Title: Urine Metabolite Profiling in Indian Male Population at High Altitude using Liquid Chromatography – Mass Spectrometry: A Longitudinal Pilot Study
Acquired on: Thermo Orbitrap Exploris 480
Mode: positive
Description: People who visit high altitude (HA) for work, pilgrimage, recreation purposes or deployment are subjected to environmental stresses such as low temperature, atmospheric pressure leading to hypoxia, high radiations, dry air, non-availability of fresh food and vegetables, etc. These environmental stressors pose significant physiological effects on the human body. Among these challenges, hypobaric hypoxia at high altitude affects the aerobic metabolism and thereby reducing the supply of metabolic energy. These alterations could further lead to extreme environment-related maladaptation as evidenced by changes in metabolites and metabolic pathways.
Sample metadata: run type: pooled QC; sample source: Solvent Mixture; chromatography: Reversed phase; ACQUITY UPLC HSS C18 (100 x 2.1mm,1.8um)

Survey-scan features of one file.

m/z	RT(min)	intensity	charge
353.9476	0.67	2.9e6	-
146.1654	0.67	2.8e6	-
232.9285	0.67	2.8e6	-
168.0508	0.67	2.5e6	-
458.9391	0.67	2.5e6	-
496.9095	0.67	2.5e6	-
512.8868	0.67	2.4e6	-
330.9315	0.67	2.4e6	-
119.0303	0.67	2.4e6	-
245.9951	0.67	2.3e6	-
274.9504	0.67	2.3e6	-
288.9564	0.67	2.2e6	-
374.9866	0.67	2.1e6	-
147.1131	0.69	3.8e6	-
129.1388	0.69	3.6e6	-
325.1612	0.69	3.5e6	-
487.2142	0.69	2.7e6	-
202.0479	0.70	3.6e6	-
306.8526	0.72	7.3e6	-
142.9389	0.72	7.3e6	-
322.8265	0.72	4.9e6	-
330.8730	0.72	4.2e6	-
306.8619	0.72	4.1e6	-
248.8825	0.72	3.5e6	-
300.8448	0.72	3.5e6	-
198.9970	0.72	2.3e6	-
166.9166	0.72	2.2e6	-
284.8800	0.74	1.1e7	-
262.9075	0.74	5.1e6	-
110.0715	0.74	3.8e6	-
284.8894	0.74	3.3e6	-
205.1551	0.74	3.0e6	-
300.8632	0.74	2.8e6	-
278.8814	0.74	2.6e6	-
124.0872	0.75	3.2e6	-
238.8537	0.75	2.3e6	-
180.9043	0.77	1.7e7	-
175.1444	0.77	8.3e6	-
196.8783	0.77	5.8e6	-
222.8891	0.77	2.4e6	-
126.1028	0.77	2.4e6	-
175.0580	0.78	1.1e7	-
192.0747	0.78	1.0e7	-
205.0686	0.78	8.7e6	-
178.0590	0.78	7.4e6	-
168.0634	0.78	5.8e6	-
203.0530	0.78	5.2e6	-
145.0474	0.78	4.7e6	-
158.9223	0.78	4.0e6	-
217.0686	0.78	3.7e6	-
114.8929	0.78	3.3e6	-
200.0410	0.78	2.9e6	-
191.0406	0.78	2.7e6	-
169.0587	0.78	2.4e6	-
241.0187	0.78	2.3e6	-
118.0612	0.80	1.2e7	-
365.1059	0.80	1.1e7	1
137.0517	0.80	8.3e6	-
175.0715	0.80	6.0e6	-
256.0073	0.80	5.6e6	-
140.0691	0.80	3.8e6	-
277.0898	0.80	3.1e6	-
241.1299	0.80	2.5e6	-
106.0863	0.82	1.2e7	-
160.0371	0.82	9.9e6	-
228.1228	0.82	9.3e6	-
193.1549	0.82	6.3e6	-
242.1250	0.82	5.8e6	-
154.0589	0.82	4.9e6	-
478.1651	0.82	4.8e6	-
176.0110	0.82	4.2e6	-
176.0668	0.82	3.9e6	-
231.1454	0.82	3.2e6	-
104.0820	0.82	3.0e6	-
251.1145	0.83	6.5e6	-
226.3704	0.83	5.7e6	-
213.1237	0.83	5.5e6	-
399.1453	0.83	4.1e6	-
417.1985	0.83	3.8e6	-
226.3731	0.83	3.1e6	-
225.1237	0.83	2.7e6	-
456.1830	0.83	2.4e6	-
212.1008	0.83	2.3e6	-
146.0813	0.85	1.7e7	-
120.0654	0.85	1.2e7	-
157.0609	0.85	7.9e6	-
126.0663	0.85	4.6e6	-
146.1177	0.85	4.3e6	-
364.1596	0.85	4.1e6	-
261.1084	0.85	3.8e6	-
618.2353	0.85	2.4e6	-
198.0876	0.87	1.8e7	-
342.1776	0.87	1.4e7	-
171.0766	0.87	1.3e7	-
246.1087	0.87	1.2e7	-
251.1005	0.87	1.1e7	-
114.0913	0.87	1.0e7	-
257.1611	0.87	9.4e6	-
242.0155	0.87	8.5e6	-
233.1247	0.87	7.7e6	-
143.0817	0.87	7.2e6	-
189.1235	0.87	7.2e6	-
190.1188	0.87	6.5e6	-
174.1126	0.87	6.3e6	-
115.0866	0.87	6.1e6	-
247.0928	0.87	5.9e6	-
205.1185	0.87	5.5e6	-
243.0978	0.87	4.4e6	-
318.1299	0.87	4.2e6	-
187.1080	0.87	4.0e6	-
267.0745	0.87	3.9e6	-
381.0800	0.87	3.5e6	-
156.1021	0.87	2.9e6	-
264.1193	0.87	2.9e6	-
202.0825	0.87	2.8e6	-
159.1130	0.87	2.7e6	-
180.0692	0.87	2.6e6	-
228.0981	0.87	2.4e6	-
335.0952	0.87	2.3e6	-
263.0877	0.87	2.1e6	-
130.0864	0.88	1.4e7	-
127.0503	0.88	1.2e7	-
248.1132	0.88	1.1e7	-
247.1404	0.88	8.4e6	-
197.0535	0.88	7.4e6	-
205.0821	0.88	6.4e6	-
110.0602	0.88	6.1e6	-
175.1079	0.88	6.1e6	-
256.0921	0.88	5.8e6	-
206.1025	0.88	4.8e6	-
258.0467	0.88	4.6e6	-
349.1110	0.88	4.0e6	-
236.9986	0.88	3.9e6	-
187.0579	0.88	3.7e6	-
244.0794	0.88	3.6e6	-
227.0641	0.88	3.2e6	-
195.1342	0.88	2.9e6	-
285.2177	0.88	2.9e6	-
216.1094	0.88	2.9e6	-
236.1496	0.88	2.7e6	-
224.1131	0.88	2.5e6	-
204.0869	0.88	2.4e6	-
375.0539	0.88	2.4e6	-
127.0867	0.88	2.3e6	-
258.1451	0.88	2.2e6	-
246.0952	0.88	2.2e6	-
129.1024	0.90	1.5e7	-
278.1237	0.90	7.8e6	-
194.0484	0.90	6.5e6	-
353.1348	0.90	5.1e6	-
543.1329	0.90	3.8e6	-
238.0384	0.90	3.4e6	-
195.0742	0.90	3.2e6	-
314.0850	0.90	3.0e6	-
224.0590	0.90	3.0e6	-
121.0691	0.90	2.9e6	-
485.1376	0.90	2.4e6	-
134.0813	0.90	2.2e6	-
527.1589	0.91	1.2e7	1
114.0552	0.91	1.2e7	-
212.0049	0.91	9.9e6	-
142.1228	0.91	8.9e6	-
283.0420	0.91	8.6e6	-
189.0736	0.91	8.3e6	-
161.0922	0.91	7.0e6	-
216.0982	0.91	4.3e6	-
260.0881	0.91	3.6e6	-
697.2276	0.91	3.5e6	-
158.0926	0.91	3.2e6	-
219.0842	0.91	3.1e6	-
626.2274	0.91	2.9e6	-
199.0638	0.91	2.3e6	-
675.2460	0.91	2.1e6	-
167.0930	0.93	1.2e7	-
148.0970	0.93	1.1e7	1
163.0425	0.93	9.0e6	-
254.0887	0.93	5.2e6	-
351.0319	0.93	4.9e6	-
390.1528	0.93	4.2e6	-
109.0318	0.93	3.6e6	-
256.0936	0.93	3.3e6	-
604.2454	0.93	2.6e6	-
183.0688	0.93	2.4e6	-
158.0449	0.93	2.0e6	-
203.0351	0.95	2.0e7	-
157.0973	0.95	1.7e7	-
189.0872	0.95	1.0e7	-
201.1600	0.95	8.4e6	-
261.1448	0.95	7.6e6	1
114.0560	0.95	5.3e6	-
186.0875	0.95	5.2e6	-
291.1067	0.95	4.9e6	-
172.0607	0.95	4.3e6	-
371.1138	0.95	4.2e6	-
227.0432	0.95	3.9e6	-
132.0657	0.95	3.3e6	-
307.0807	0.95	2.3e6	-
355.1254	0.95	2.2e6	-
219.0090	0.95	2.1e6	-
102.0914	0.96	7.4e6	-
